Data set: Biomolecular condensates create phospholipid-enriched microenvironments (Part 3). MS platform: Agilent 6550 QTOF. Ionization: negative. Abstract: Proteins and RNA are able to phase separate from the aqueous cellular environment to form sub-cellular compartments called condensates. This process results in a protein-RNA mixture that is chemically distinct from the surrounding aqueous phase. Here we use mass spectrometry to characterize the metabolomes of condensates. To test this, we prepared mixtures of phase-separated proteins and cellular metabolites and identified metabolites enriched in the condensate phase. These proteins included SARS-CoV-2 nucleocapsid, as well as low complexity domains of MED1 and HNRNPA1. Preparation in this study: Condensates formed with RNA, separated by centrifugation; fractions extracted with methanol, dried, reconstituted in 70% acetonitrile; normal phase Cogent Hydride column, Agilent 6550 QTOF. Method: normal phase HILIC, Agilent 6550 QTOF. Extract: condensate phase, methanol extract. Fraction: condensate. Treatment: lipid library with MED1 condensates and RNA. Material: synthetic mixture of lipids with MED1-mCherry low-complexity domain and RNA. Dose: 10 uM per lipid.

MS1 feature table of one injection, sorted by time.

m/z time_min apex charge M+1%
277.180 9.74 1.3e4 - -
455.006 9.74 1.3e4 - -
508.049 9.74 1.3e4 - -
285.004 9.74 1.3e4 - -
428.998 9.74 1.2e4 - -
348.009 9.74 1.2e4 - -
185.057 9.76 2.2e4 - -
218.079 9.76 1.6e4 - -
182.995 9.76 1.4e4 - -
373.009 9.76 1.4e4 - -
294.987 9.76 1.3e4 - -
39.004 9.76 1.2e4 - -
399.202 9.78 3.5e4 - -
180.991 9.78 1.9e4 - -
234.993 9.78 1.9e4 - -
604.175 9.79 2.4e4 - -
799.410 9.81 2.1e4 - -
603.187 9.82 3.7e4 - -
350.065 9.82 3.6e4 - -
202.120 9.84 2.2e4 - -
272.089 9.84 2.2e4 - -
288.297 9.88 3.1e4 - -
850.029 9.92 2.4e4 - -
74.025 9.94 2.0e4 - -
161.021 9.96 1.8e4 - -
335.046 9.97 2.1e4 - -
403.049 9.97 2.1e4 - -
393.007 9.97 1.7e4 - -
326.997 9.97 1.5e4 - -
249.023 9.99 3.7e4 - -
390.068 9.99 2.8e4 - -
582.377 9.99 2.7e4 - -
170.993 9.99 1.9e4 - -
72.993 9.99 1.7e4 - -
130.993 9.99 1.6e4 - -
344.999 9.99 1.6e4 - -
309.003 9.99 1.4e4 - -
252.015 9.99 1.4e4 - -
680.450 9.99 1.4e4 - -
264.988 9.99 1.2e4 - -
365.064 9.99 1.2e4 - -
274.076 9.99 1.1e4 - -
838.353 9.99 1.0e4 - -
145.039 10.01 2.8e4 - -
98.965 10.01 2.6e4 - -
369.060 10.01 2.1e4 - -
323.020 10.01 2.0e4 - -
253.000 10.01 1.9e4 - -
328.994 10.01 1.9e4 - -
447.024 10.01 1.8e4 - -
303.000 10.01 1.8e4 - -
234.993 10.01 1.8e4 - -
141.017 10.01 1.7e4 - -
132.030 10.01 1.7e4 - -
341.004 10.01 1.7e4 - -
156.003 10.01 1.6e4 - -
190.033 10.01 1.5e4 - -
317.015 10.01 1.4e4 - -
454.003 10.01 1.4e4 - -
276.998 10.01 1.4e4 - -
407.015 10.01 1.4e4 - -
359.001 10.01 1.3e4 - -
375.007 10.01 1.3e4 - -
180.991 10.01 1.3e4 - -
192.992 10.01 1.3e4 - -
353.000 10.01 1.3e4 - -
433.015 10.01 1.2e4 - -
335.003 10.01 1.2e4 - -
611.205 10.01 1.2e4 - -
294.890 10.01 1.1e4 - -
142.995 10.01 1.1e4 - -
202.999 10.01 1.0e4 - -
269.001 10.01 9.2e3 - -
310.902 10.02 4.2e4 - -
800.429 10.02 2.2e4 - -
174.041 10.02 2.0e4 - -
94.981 10.02 1.9e4 - -
191.014 10.02 1.9e4 - -
399.709 10.02 1.8e4 - -
168.991 10.02 1.7e4 - -
419.166 10.02 1.6e4 - -
278.997 10.02 1.5e4 - -
311.003 10.02 1.5e4 - -
377.699 10.02 1.3e4 - -
131.945 10.02 1.3e4 - -
784.329 10.02 1.2e4 - -
508.049 10.02 1.1e4 - -
425.010 10.02 9.3e3 - -
441.005 10.02 8.6e3 - -
357.002 10.02 7.8e3 - -
234.923 10.04 3.8e4 - -
292.946 10.04 3.7e4 - -
233.925 10.04 3.6e4 - -
668.292 10.04 2.0e4 - -
293.891 10.04 1.5e4 - -
39.004 10.04 1.5e4 - -
100.004 10.04 1.5e4 - -
296.990 10.04 1.4e4 - -
806.233 10.04 1.2e4 - -
592.292 10.04 1.2e4 - -
247.941 10.04 1.0e4 - -
117.927 10.04 9.4e3 - -
648.370 10.06 3.2e4 2 66
61.988 10.06 3.0e4 - -
170.082 10.06 2.7e4 - -
319.115 10.06 2.6e4 - -
647.376 10.06 2.1e4 2 57
728.257 10.06 2.0e4 - -
199.170 10.06 1.9e4 - -
244.988 10.06 1.5e4 - -
171.101 10.06 1.2e4 - -
625.365 10.06 1.0e4 - -
788.278 10.06 9.7e3 - -
169.017 10.07 4.0e4 - -
887.545 10.07 3.5e4 - -
186.975 10.07 3.0e4 - -
379.252 10.07 2.9e4 - -
269.249 10.07 2.8e4 - -
154.948 10.07 2.5e4 - -
352.215 10.07 2.4e4 - -
351.221 10.07 2.3e4 - -
850.531 10.07 2.2e4 2 52
193.087 10.07 2.1e4 - -
241.218 10.07 2.1e4 - -
239.129 10.07 2.0e4 - -
171.139 10.07 1.9e4 - -
293.178 10.07 1.9e4 - -
895.044 10.07 1.9e4 2 88
207.139 10.07 1.5e4 - -
159.067 10.07 1.4e4 - -
99.009 10.07 1.4e4 - -
185.155 10.07 1.3e4 - -
277.181 10.07 1.3e4 - -
636.348 10.07 1.3e4 - -
173.958 10.07 1.2e4 - -
129.092 10.07 1.1e4 - -
213.186 10.07 1.0e4 - -
227.040 10.07 9.6e3 - -
353.214 10.07 9.5e3 - -
297.279 10.07 9.5e3 - -
236.139 10.07 9.4e3 - -
310.175 10.07 9.3e3 - -
370.868 10.07 9.0e3 - -
136.994 10.07 8.4e3 - -
157.123 10.09 2.3e4 - -
143.108 10.09 1.6e4 - -
1135.211 10.09 1.6e4 - -
251.130 10.09 1.4e4 - -
217.081 10.09 1.2e4 - -
1097.694 10.09 1.0e4 2 113
1142.710 10.11 9.9e3 2 126
323.028 10.12 3.6e4 - -
289.116 10.12 2.7e4 - -
234.158 10.12 2.2e4 - -
308.187 10.14 1.2e4 - -
530.301 10.16 2.0e4 - -
1383.370 10.22 3.7e4 2 154
171.075 10.27 4.0e4 - -
1281.747 10.29 3.5e4 - -
156.023 10.34 3.4e4 - -
1100.478 10.36 3.8e4 - -
416.963 10.45 3.7e4 - -
415.963 10.45 3.5e4 - -
412.965 10.47 3.1e4 - -
172.958 10.49 4.1e4 - -
343.996 10.49 3.9e4 - -
333.039 10.49 3.9e4 - -
145.540 10.49 3.3e4 - -
203.104 10.72 3.0e4 - -
244.954 11.05 2.4e4 - -
320.881 11.07 2.9e4 - -
262.911 11.07 2.2e4 - -
424.854 11.10 2.9e4 - -
174.954 11.13 2.9e4 - -
482.825 11.13 2.9e4 - -
264.908 11.15 2.0e4 - -
226.944 11.16 2.1e4 - -
283.918 11.20 3.4e4 - -
480.830 11.20 2.2e4 - -
555.003 11.20 2.0e4 - -
238.912 11.21 4.1e4 - -
285.914 11.21 3.2e4 - -
344.882 11.25 3.6e4 - -
96.976 11.26 2.8e4 - -
224.948 11.28 2.7e4 - -
85.008 11.36 2.9e4 - -
156.997 11.38 3.0e4 - -
417.066 11.41 3.5e4 - -
162.985 11.43 2.6e4 - -
233.155 11.45 3.9e4 - -
222.952 11.45 2.6e4 - -
141.017 11.53 2.5e4 - -
919.227 11.56 2.7e4 - -
203.946 11.58 4.0e4 - -
660.238 11.73 2.9e4 - -
200.950 11.74 3.1e4 - -
130.944 11.81 2.6e4 - -
174.953 11.93 2.3e4 - -
919.228 11.98 2.6e4 - -
123.043 12.07 2.7e4 - -
